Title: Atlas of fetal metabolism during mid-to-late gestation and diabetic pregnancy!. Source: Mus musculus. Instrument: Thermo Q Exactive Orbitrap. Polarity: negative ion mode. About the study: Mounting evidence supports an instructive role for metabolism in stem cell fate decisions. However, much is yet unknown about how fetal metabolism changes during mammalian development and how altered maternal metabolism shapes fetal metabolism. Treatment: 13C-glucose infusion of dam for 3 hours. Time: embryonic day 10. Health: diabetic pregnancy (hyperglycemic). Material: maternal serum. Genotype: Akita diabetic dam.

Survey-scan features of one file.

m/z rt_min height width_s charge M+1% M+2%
193.034 7.58 3.9e5 21 - - -
365.119 7.58 3.5e5 15 - - -
236.076 7.58 3.4e5 15 1 27 -
313.111 7.58 3.4e5 17 - - -
293.098 7.58 3.2e5 15 - - -
175.071 7.58 3.0e5 12 - - -
268.094 7.58 3.0e5 12 - - -
269.097 7.58 2.8e5 12 - - -
242.096 7.58 2.8e5 15 - - -
555.193 7.58 2.1e5 27 - - -
188.102 7.58 1.7e5 18 - - -
275.045 7.58 1.7e5 59 - - -
144.005 7.58 1.6e5 41 - - -
356.148 7.58 1.3e5 12 - - -
114.018 7.58 1.2e5 15 - - -
361.091 7.58 1.2e5 12 - - -
161.055 7.58 1.0e5 12 - - -
558.206 7.58 1.0e5 27 - - -
371.082 7.58 9.0e4 18 - - -
130.040 7.58 8.8e4 12 - - -
257.035 7.58 7.4e4 15 - - -
294.083 7.63 4.2e5 11 - - -
299.118 7.63 3.1e5 12 - - -
217.082 7.63 2.8e5 17 - - -
286.007 7.63 2.8e5 17 - - -
290.062 7.63 2.7e5 20 - - -
411.073 7.63 2.7e5 12 - - -
286.075 7.63 2.5e5 11 - - -
382.102 7.63 2.2e5 15 - - -
286.107 7.63 1.7e5 20 - - -
324.092 7.63 1.3e5 11 - - -
171.018 7.63 1.3e5 12 - - -
193.025 7.63 8.5e4 21 - - -
191.065 7.68 2.1e5 23 - - -
444.170 7.68 1.7e5 17 - - -
107.028 7.68 1.4e5 14 - - -
273.006 7.68 1.2e5 15 - - -
155.045 7.68 1.1e5 14 - - -
225.098 7.68 1.0e5 20 - - -
264.108 7.68 9.9e4 11 - - -
579.151 7.73 4.6e5 18 - - -
545.102 7.73 3.5e5 15 - - -
514.108 7.73 2.7e5 11 - - -
581.157 7.73 2.2e5 18 - - -
130.999 7.77 1.6e5 15 - - -
344.004 7.77 1.4e5 12 - - -
291.158 7.77 1.2e5 27 - - -
145.049 7.77 8.8e4 17 - - -
328.949 7.82 4.4e5 24 - - -
329.112 7.82 4.2e5 18 - - -
163.982 7.82 3.7e5 18 - - -
164.000 7.82 3.6e5 21 - - -
164.040 7.82 3.4e5 18 - - -
328.986 7.82 3.3e5 18 - - -
329.067 7.82 3.0e5 18 - - -
896.900 7.82 2.9e5 18 2 100 -
291.017 7.82 2.7e5 27 - - -
164.023 7.82 2.3e5 18 - - -
291.109 7.82 2.2e5 21 - - -
291.046 7.82 2.2e5 21 - - -
90.970 7.82 2.0e5 18 - - -
163.993 7.82 1.9e5 18 - - -
826.080 7.82 1.4e5 12 1 77 -
946.130 7.82 1.2e5 12 - - -
540.115 7.82 1.1e5 21 - - -
80.120 7.87 5.4e5 15 - - -
337.018 7.87 5.1e5 18 - - -
725.058 7.87 4.9e5 15 - - -
663.058 7.87 4.8e5 15 1 27 -
329.531 7.87 4.5e5 12 - - -
291.104 7.87 4.1e5 24 - - -
169.975 7.87 3.8e5 18 - - -
168.005 7.87 3.5e5 18 - - -
123.042 7.87 3.1e5 21 - - -
284.031 7.87 2.7e5 18 - - -
619.105 7.87 2.5e5 15 - - -
91.243 7.87 2.3e5 15 - - -
291.012 7.87 2.1e5 33 - - -
291.147 7.87 2.1e5 33 - - -
273.072 7.87 2.0e5 27 - - -
183.990 7.87 2.0e5 18 - - -
73.230 7.87 1.7e5 12 - - -
244.000 7.87 1.6e5 18 - - -
283.018 7.87 1.5e5 15 - - -
125.985 7.87 1.4e5 15 - - -
214.047 7.87 1.4e5 18 - - -
80.118 7.87 1.2e5 15 - - -
73.342 7.87 1.1e5 12 - - -
272.032 7.87 1.0e5 15 - - -
681.046 7.87 9.0e4 21 - - -
143.081 7.87 7.2e4 24 - - -
82.508 7.87 6.8e4 15 - - -
114.969 7.87 6.4e4 18 - - -
816.095 7.92 4.7e5 12 2 81 -
583.171 7.92 4.5e5 27 - - -
71.455 7.92 4.3e5 16 - - -
155.999 7.92 4.3e5 12 - - -
72.771 7.92 4.0e5 27 - - -
164.016 7.92 3.3e5 18 - - -
311.018 7.92 2.9e5 18 - - -
808.106 7.92 2.7e5 12 2 65 -
321.040 7.92 2.5e5 12 - - -
476.081 7.92 2.1e5 15 - - -
145.538 7.92 1.6e5 24 - - -
140.001 7.92 1.4e5 12 - - -
597.932 7.92 1.0e5 15 - - -
88.039 7.92 9.6e4 28 - - -
156.042 7.97 5.0e5 18 - - -
957.146 7.97 4.0e5 13 1 58 36
156.028 7.97 3.3e5 13 - - -
247.517 7.97 2.8e5 16 - - -
606.140 7.97 2.3e5 19 - - -
600.118 7.97 2.1e5 19 - - -
601.121 7.97 1.4e5 16 - - -
268.054 7.97 1.3e5 13 - - -
74.023 7.97 1.2e5 16 - - -
71.454 7.97 9.8e4 18 - - -
253.030 7.97 9.5e4 13 - - -
86.023 7.97 5.9e4 24 - - -
248.017 8.03 5.0e5 19 - - -
605.140 8.03 3.0e5 18 - - -
247.016 8.03 2.7e5 16 - - -
78.263 8.03 2.6e5 18 - - -
636.100 8.03 2.6e5 16 2 53 -
504.124 8.03 2.4e5 13 - - -
800.617 8.03 1.2e5 13 - - -
183.028 8.03 9.8e4 63 - - -
228.023 8.03 9.8e4 12 - - -
110.007 8.03 9.1e4 16 - - -
635.098 8.08 3.2e5 16 2 54 -
155.969 8.08 3.0e5 22 - - -
313.016 8.08 2.4e5 18 - - -
313.093 8.08 2.0e5 16 - - -
941.169 8.08 1.9e5 12 1 83 66
156.009 8.08 1.1e5 18 - - -
244.058 8.08 1.1e5 19 - - -
156.036 8.08 9.1e4 16 - - -
314.899 8.08 8.6e4 9 - - -
470.080 8.08 8.4e4 16 - - -
116.070 8.08 6.6e4 92 - - -
524.138 8.08 5.2e4 19 - - -
335.033 8.13 3.6e5 25 - - -
488.146 8.13 2.9e5 19 1 41 -
627.611 8.13 1.6e5 12 - - -
166.027 8.13 1.5e5 19 - - -
182.988 8.13 1.3e5 100 - - -
222.483 8.13 1.1e5 75 - - -
182.954 8.13 8.8e4 25 - - -
252.017 8.13 8.4e4 12 - - -
177.039 8.13 6.6e4 25 - - -
149.034 8.13 4.6e4 12 - - -
565.616 8.13 4.6e4 12 - - -
171.138 8.13 4.4e4 89 - - -
182.947 8.13 4.4e4 25 - - -
93.016 8.13 3.9e4 89 - - -
177.097 8.13 3.5e4 12 - - -
341.998 8.18 3.3e5 19 - - -
649.093 8.18 1.3e5 15 - - -
802.205 8.18 1.2e5 12 1 52 -
474.119 8.18 6.6e4 15 - - -
658.051 8.18 6.3e4 15 - - -
278.248 8.18 4.7e4 86 - - -
163.029 8.18 4.6e4 28 - - -
315.186 8.18 3.9e4 22 - - -
742.022 8.18 3.7e4 15 - - -
157.060 8.18 3.4e4 12 - - -
223.485 8.18 3.0e4 44 - - -
166.021 8.23 4.2e5 25 2 12 -
607.129 8.23 3.7e5 19 1 25 -
286.001 8.23 1.6e5 22 - - -
115.038 8.23 1.5e5 22 - - -
667.054 8.23 9.1e4 22 1 51 71
182.969 8.23 5.9e4 28 - - -
133.032 8.23 5.6e4 15 - - -
180.497 8.23 5.5e4 15 - - -
196.069 8.23 5.5e4 12 - - -
483.108 8.23 4.9e4 28 - - -
300.047 8.23 4.4e4 12 - - -
131.024 8.23 4.4e4 12 - - -
351.996 8.28 5.3e5 15 - - -
176.992 8.28 3.3e5 18 2 16 -
177.991 8.28 2.1e5 18 - - -
485.064 8.28 6.9e4 15 - - -
327.067 8.28 6.6e4 66 - - -
263.009 8.28 4.3e4 15 - - -
463.095 8.34 2.1e5 15 - - -
547.135 8.34 9.1e4 22 1 28 -
516.112 8.34 6.0e4 19 - - -
239.139 8.34 5.2e4 89 - - -
505.078 8.34 5.1e4 34 - - -
374.977 8.34 4.5e4 12 - - -
558.061 8.34 4.2e4 12 - - -
347.128 8.34 2.5e4 19 - - -
254.033 8.34 2.2e4 25 - - -
99.044 8.34 2.1e4 34 - - -
363.032 8.39 2.5e5 16 1 23 17
381.042 8.39 2.3e5 16 - - -
229.010 8.39 1.7e5 19 - - -
313.003 8.39 1.3e5 35 - - -
116.034 8.39 8.6e4 41 - - -
